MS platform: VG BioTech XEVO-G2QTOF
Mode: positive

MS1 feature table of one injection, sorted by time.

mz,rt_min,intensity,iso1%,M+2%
195.995,8.48,1.3e2,-,-
335.201,8.48,2.6e2,-,-
195.991,8.49,1.5e2,-,-
91.501,8.49,1.3e2,-,-
335.260,8.49,2.1e2,-,-
143.960,8.49,1.3e2,-,-
281.250,8.50,2.6e2,-,-
131.532,8.50,2.2e2,-,-
297.239,8.50,2.2e2,-,-
130.006,8.50,1.7e2,-,-
295.233,8.50,1.3e2,-,-
181.122,8.53,3.8e2,-,-
279.234,8.53,3.4e2,-,-
171.148,8.53,1.4e2,-,-
199.169,8.53,1.4e2,-,-
518.326,8.53,3.0e2,42,-
130.010,8.53,1.7e2,-,-
251.195,8.53,1.5e2,-,-
182.960,8.54,1.9e2,-,-
102.032,8.54,1.4e2,-,-
518.320,8.54,2.6e2,48,-
223.990,8.54,1.7e2,-,-
342.299,8.55,1.4e2,-,-
518.337,8.55,1.3e2,-,-
112.518,8.55,3.6e2,-,-
148.061,8.55,1.7e2,-,-
121.065,8.55,1.2e2,-,-
109.521,8.55,1.2e2,-,-
163.034,8.56,1.8e2,-,-
279.229,8.56,3.7e2,-,-
130.051,8.56,3.0e2,-,-
113.016,8.56,2.4e2,-,-
335.194,8.56,2.1e2,-,-
195.174,8.56,1.2e2,-,-
186.984,8.56,2.2e2,-,-
91.503,8.57,2.7e2,-,-
141.982,8.57,1.8e2,-,-
163.039,8.57,2.6e2,-,-
188.957,8.57,2.4e2,-,-
90.507,8.58,3.5e2,-,-
156.994,8.58,2.4e2,-,-
99.512,8.58,1.5e2,-,-
213.187,8.59,1.7e2,-,-
149.934,8.59,1.4e2,-,-
518.325,8.59,1.4e2,-,-
141.987,8.59,1.4e2,-,-
353.218,8.59,1.3e2,-,-
110.019,8.60,2.7e2,-,-
142.123,8.60,2.3e2,-,-
182.963,8.61,1.3e2,-,-
213.182,8.62,1.6e2,-,-
261.224,8.62,1.2e2,-,-
153.128,8.62,2.6e2,-,-
353.272,8.62,2.4e2,-,-
188.952,8.62,1.6e2,-,-
132.529,8.62,1.4e2,-,-
94.045,8.62,1.9e2,-,-
165.981,8.62,1.3e2,-,-
169.978,8.63,1.2e2,-,-
102.032,8.63,1.5e2,-,-
171.149,8.63,1.2e2,-,-
251.140,8.63,1.2e2,-,-
297.243,8.64,3.5e2,-,-
158.004,8.65,3.0e2,-,-
190.956,8.65,1.7e2,-,-
163.036,8.65,1.9e2,-,-
279.233,8.66,2.6e2,-,-
186.976,8.66,2.0e2,-,-
140.995,8.66,1.7e2,-,-
223.982,8.66,1.4e2,-,-
163.043,8.66,1.3e2,-,-
113.016,8.66,3.1e2,-,-
91.505,8.66,2.5e2,-,-
293.216,8.66,1.8e2,-,-
121.064,8.66,1.3e2,-,-
165.985,8.67,1.6e2,-,-
147.930,8.67,1.4e2,-,-
149.929,8.67,1.4e2,-,-
147.076,8.67,1.3e2,-,-
188.957,8.68,2.5e2,-,-
148.060,8.68,2.0e2,-,-
158.001,8.70,2.6e2,-,-
148.057,8.70,2.4e2,-,-
158.962,8.70,2.7e2,-,-
142.994,8.70,1.6e2,-,-
130.008,8.70,1.4e2,-,-
101.070,8.71,1.2e2,-,-
112.519,8.71,2.7e2,-,-
190.959,8.71,1.8e2,-,-
142.120,8.71,1.4e2,-,-
213.188,8.71,1.3e2,-,-
195.994,8.71,1.3e2,-,-
279.232,8.72,3.2e2,-,-
281.248,8.72,2.8e2,-,-
156.989,8.72,2.5e2,-,-
518.328,8.72,2.1e2,40,-
165.980,8.73,1.6e2,-,-
163.038,8.74,3.2e2,17,-
131.536,8.74,1.9e2,-,-
279.224,8.74,1.7e2,-,-
227.198,8.74,1.4e2,-,-
148.056,8.74,1.7e2,-,-
126.970,8.74,1.6e2,-,-
186.955,8.74,1.3e2,-,-
251.194,8.74,1.3e2,-,-
114.019,8.74,1.2e2,-,-
141.984,8.74,2.5e2,-,-
121.067,8.74,1.9e2,-,-
335.260,8.74,1.6e2,-,-
115.962,8.74,1.3e2,-,-
111.523,8.75,4.1e2,-,-
91.502,8.75,3.2e2,-,-
281.256,8.75,1.4e2,-,-
94.045,8.76,2.0e2,-,-
186.982,8.76,3.0e2,-,-
156.993,8.76,1.8e2,-,-
158.001,8.76,2.2e2,-,-
188.958,8.77,1.9e2,-,-
110.018,8.77,1.9e2,-,-
147.932,8.77,1.7e2,-,-
437.270,8.77,1.4e2,-,-
190.958,8.77,2.0e2,-,-
182.960,8.77,1.4e2,-,-
110.023,8.78,1.4e2,-,-
147.929,8.78,1.6e2,-,-
85.076,8.78,1.6e2,-,-
156.989,8.78,2.0e2,-,-
91.504,8.79,2.4e2,-,-
195.995,8.79,1.6e2,-,-
182.963,8.79,1.3e2,-,-
140.994,8.80,2.1e2,-,-
223.992,8.80,2.2e2,-,-
148.061,8.81,2.4e2,-,-
130.964,8.81,1.2e2,-,-
279.231,8.82,3.5e2,-,-
112.518,8.82,3.0e2,17,-
113.013,8.82,1.4e2,-,-
112.515,8.82,2.0e2,-,-
113.020,8.83,1.9e2,-,-
130.052,8.83,1.6e2,-,-
140.996,8.83,2.5e2,-,-
158.963,8.83,2.1e2,-,-
190.961,8.83,1.6e2,-,-
449.108,8.83,1.2e2,-,-
335.200,8.84,1.3e2,-,-
195.992,8.84,1.3e2,-,-
223.987,8.84,2.2e2,-,-
281.247,8.88,2.1e2,-,-
156.989,8.88,2.0e2,-,-
186.958,8.88,1.8e2,-,-
128.949,8.88,1.7e2,-,-
113.016,8.88,2.4e2,-,-
142.123,8.88,1.5e2,-,-
297.238,8.88,2.3e2,-,-
186.983,8.89,2.6e2,-,-
121.064,8.89,1.2e2,-,-
147.078,8.89,1.2e2,-,-
130.009,8.90,1.2e2,-,-
182.984,8.90,1.2e2,-,-
114.018,8.90,1.5e2,-,-
148.059,8.90,2.2e2,-,-
190.956,8.90,1.7e2,-,-
94.044,8.91,2.2e2,-,-
195.993,8.91,1.9e2,-,-
140.996,8.91,2.1e2,-,-
335.197,8.91,2.1e2,-,-
147.929,8.91,2.0e2,-,-
147.935,8.92,1.7e2,-,-
297.254,8.92,1.5e2,-,-
113.019,8.92,2.1e2,-,-
148.062,8.92,2.1e2,-,-
139.987,8.93,4.0e2,-,-
91.502,8.93,3.2e2,-,-
279.240,8.93,1.2e2,-,-
156.993,8.93,2.2e2,-,-
131.533,8.94,2.8e2,-,-
223.986,8.94,2.4e2,-,-
163.036,8.94,2.2e2,-,-
148.056,8.94,1.8e2,-,-
279.226,8.94,1.7e2,-,-
113.015,8.94,3.1e2,-,-
149.929,8.94,1.9e2,-,-
227.199,8.94,1.3e2,-,-
143.958,8.95,1.5e2,-,-
131.530,8.95,1.9e2,-,-
190.960,8.96,2.6e2,-,-
195.994,8.96,2.4e2,-,-
335.197,8.96,1.5e2,-,-
297.246,8.96,2.0e2,-,-
178.992,8.96,1.9e2,-,-
188.954,8.96,1.5e2,-,-
186.957,8.96,1.4e2,-,-
284.907,8.96,1.4e2,-,-
213.182,8.96,1.2e2,-,-
223.989,8.96,1.2e2,-,-
186.983,8.97,2.9e2,-,-
130.049,8.97,2.8e2,-,-
91.507,8.98,2.1e2,-,-
158.005,8.98,1.5e2,-,-
110.020,8.98,2.6e2,-,-
130.052,8.98,2.5e2,-,-
281.246,8.98,2.0e2,-,-
109.520,8.98,1.5e2,-,-
147.929,8.98,2.4e2,-,-
190.955,8.99,1.7e2,-,-
188.960,8.99,1.8e2,-,-
158.962,9.00,2.8e2,-,-
199.986,9.00,1.5e2,-,-
156.987,9.00,1.5e2,-,-
141.960,9.00,1.2e2,-,-
132.533,9.01,1.2e2,-,-
281.252,9.01,1.2e2,-,-
140.995,9.01,2.9e2,-,-
297.242,9.01,2.4e2,-,-
188.954,9.01,2.0e2,-,-
190.961,9.01,2.0e2,-,-
171.152,9.01,1.7e2,-,-
186.981,9.02,3.2e2,-,-
141.982,9.02,2.5e2,-,-
90.501,9.02,2.7e2,-,-
148.062,9.02,2.2e2,-,-
149.929,9.02,1.8e2,-,-
279.237,9.02,1.8e2,-,-
94.045,9.05,2.0e2,-,-
151.038,9.05,1.3e2,-,-
101.071,9.05,1.8e2,-,-
165.981,9.05,1.5e2,-,-
456.684,9.05,1.5e2,-,-
255.236,9.06,1.3e2,-,-
186.988,9.06,1.2e2,-,-
163.039,9.06,3.4e2,-,-
158.003,9.06,1.8e2,-,-
457.181,9.06,1.3e2,-,-
91.503,9.07,2.4e2,-,-
158.958,9.07,1.7e2,-,-
284.912,9.08,1.7e2,-,-
148.057,9.08,1.5e2,-,-
131.533,9.09,2.0e2,-,-
479.288,9.09,1.8e2,-,-
149.933,9.09,1.5e2,-,-
90.510,9.09,2.1e2,-,-
479.301,9.10,1.4e2,-,-
281.248,9.10,2.5e2,-,-
337.275,9.10,1.5e2,-,-
158.964,9.10,1.8e2,-,-
285.333,9.10,1.7e2,-,-
223.986,9.10,1.4e2,-,-
148.066,9.11,1.2e2,-,-
163.042,9.11,2.5e2,-,-
106.084,9.11,1.5e2,-,-
449.109,9.11,1.3e2,-,-
91.505,9.12,2.6e2,-,-
110.020,9.12,1.7e2,-,-
148.062,9.12,1.5e2,-,-
295.227,9.12,1.4e2,-,-
140.994,9.13,2.8e2,-,-
281.243,9.13,1.8e2,-,-
188.956,9.13,1.5e2,-,-
195.993,9.14,1.3e2,-,-
102.033,9.14,1.3e2,-,-
335.194,9.14,2.1e2,-,-
255.238,9.14,1.4e2,-,-
355.104,9.14,1.4e2,-,-
113.016,9.15,3.0e2,-,-
121.067,9.15,1.4e2,-,-
279.239,9.16,2.3e2,-,-
156.989,9.16,2.3e2,-,-
149.928,9.16,2.1e2,-,-
478.293,9.16,2.5e2,-,-
147.931,9.16,2.0e2,-,-
114.016,9.16,1.4e2,-,-
130.054,9.17,2.4e2,-,-
141.978,9.17,1.4e2,-,-
90.508,9.17,3.5e2,-,-
335.203,9.17,1.5e2,-,-
147.075,9.17,1.3e2,-,-
261.216,9.18,2.4e2,-,-
190.955,9.18,2.1e2,-,-
255.232,9.18,1.7e2,-,-
112.518,9.18,3.7e2,-,-
158.961,9.18,2.3e2,-,-
141.984,9.18,1.9e2,-,-
353.274,9.19,4.2e2,-,-
354.269,9.19,1.6e2,-,-
279.233,9.19,3.2e2,-,-
141.981,9.22,2.0e2,-,-
151.034,9.22,1.7e2,-,-
147.934,9.22,1.6e2,-,-
188.957,9.22,1.6e2,-,-
142.120,9.22,1.2e2,-,-
148.059,9.22,1.2e2,-,-
94.045,9.24,1.7e2,-,-
279.229,9.24,2.5e2,-,-
148.064,9.24,1.4e2,-,-
186.981,9.24,3.4e2,-,-
297.244,9.24,1.8e2,-,-
171.149,9.24,1.6e2,-,-
132.529,9.25,1.2e2,-,-
112.519,9.25,3.5e2,-,-
131.534,9.25,2.4e2,-,-
85.077,9.25,1.6e2,-,-
91.504,9.26,3.1e2,-,-
223.988,9.26,1.9e2,-,-
182.959,9.26,1.6e2,-,-
102.033,9.26,1.3e2,-,-
281.246,9.26,2.6e2,-,-
110.019,9.26,2.3e2,-,-
255.232,9.26,1.5e2,-,-
148.060,9.27,2.7e2,-,-
158.984,9.27,1.5e2,-,-
91.501,9.27,1.4e2,-,-
182.966,9.27,1.4e2,-,-
149.935,9.27,1.4e2,-,-
113.016,9.28,4.1e2,-,-
131.532,9.28,2.5e2,-,-
447.249,9.28,2.0e2,-,-
158.960,9.29,3.1e2,-,-
255.239,9.29,1.9e2,-,-
153.128,9.29,1.7e2,-,-
158.005,9.29,1.2e2,-,-
140.998,9.30,2.4e2,-,-
195.989,9.30,1.2e2,-,-
241.221,9.30,1.8e2,-,-
156.993,9.30,1.7e2,-,-
91.505,9.31,2.2e2,-,-
165.984,9.31,1.2e2,-,-
326.382,9.32,4.2e2,-,-
111.522,9.33,4.2e2,-,-
312.264,9.33,2.9e2,-,-
521.338,9.33,2.8e2,-,-
147.928,9.33,2.4e2,-,-
290.610,9.34,2.9e2,-,-
156.989,9.34,1.7e2,-,-
151.032,9.34,1.5e2,-,-
112.517,9.34,3.6e2,-,-
163.039,9.35,2.8e2,-,-
223.991,9.35,1.9e2,-,-
483.262,9.35,1.5e2,-,-
142.124,9.35,1.6e2,-,-
281.250,9.36,2.2e2,-,-
109.521,9.36,1.6e2,-,-
110.019,9.36,2.3e2,-,-
188.958,9.36,1.7e2,-,-
326.379,9.36,3.9e2,-,-
211.177,9.36,1.3e2,-,-
447.250,9.39,1.9e2,-,-
267.169,9.39,1.2e2,-,-
190.955,9.39,1.8e2,-,-
91.502,9.40,2.5e2,-,-
141.985,9.40,2.3e2,-,-
165.986,9.40,1.3e2,-,-
99.512,9.40,1.3e2,-,-
140.995,9.40,3.1e2,-,-
465.251,9.40,2.7e2,-,-
131.533,9.40,1.9e2,-,-
94.044,9.40,1.6e2,-,-
353.272,9.40,1.4e2,-,-
782.575,9.40,1.4e2,-,-
195.992,9.41,1.2e2,-,-
283.262,9.41,1.2e2,-,-
190.959,9.41,1.4e2,-,-
782.558,9.42,1.3e2,-,-
163.039,9.42,3.2e2,-,-
148.058,9.42,1.7e2,-,-
149.930,9.42,1.9e2,-,-
101.071,9.42,1.8e2,-,-
279.234,9.43,3.0e2,-,-
290.613,9.43,2.9e2,-,-
483.268,9.43,1.9e2,-,-
355.104,9.43,1.4e2,-,-
130.050,9.44,2.6e2,-,-
265.152,9.44,1.4e2,-,-
297.248,9.44,1.4e2,-,-
139.990,9.44,3.9e2,-,-
121.064,9.45,2.2e2,-,-
255.234,9.45,2.0e2,-,-
112.518,9.45,3.2e2,-,-
284.907,9.45,1.4e2,-,-
279.230,9.46,3.3e2,-,-
163.037,9.46,3.1e2,-,-
290.609,9.46,1.8e2,-,-
223.981,9.46,1.8e2,-,-
147.929,9.46,1.7e2,-,-
140.992,9.46,1.5e2,-,-
85.076,9.46,1.5e2,-,-
110.020,9.47,1.5e2,-,-
483.273,9.47,1.7e2,-,-
153.128,9.47,1.3e2,-,-
171.152,9.47,1.2e2,-,-
101.068,9.48,1.2e2,-,-
148.061,9.48,1.7e2,-,-
151.034,9.48,1.6e2,-,-
284.913,9.49,1.2e2,-,-
312.256,9.49,1.9e2,-,-
142.125,9.49,1.7e2,-,-
99.512,9.49,1.3e2,-,-
148.057,9.50,1.9e2,-,-
355.097,9.50,1.2e2,-,-
94.044,9.50,2.2e2,-,-
255.235,9.50,2.1e2,-,-
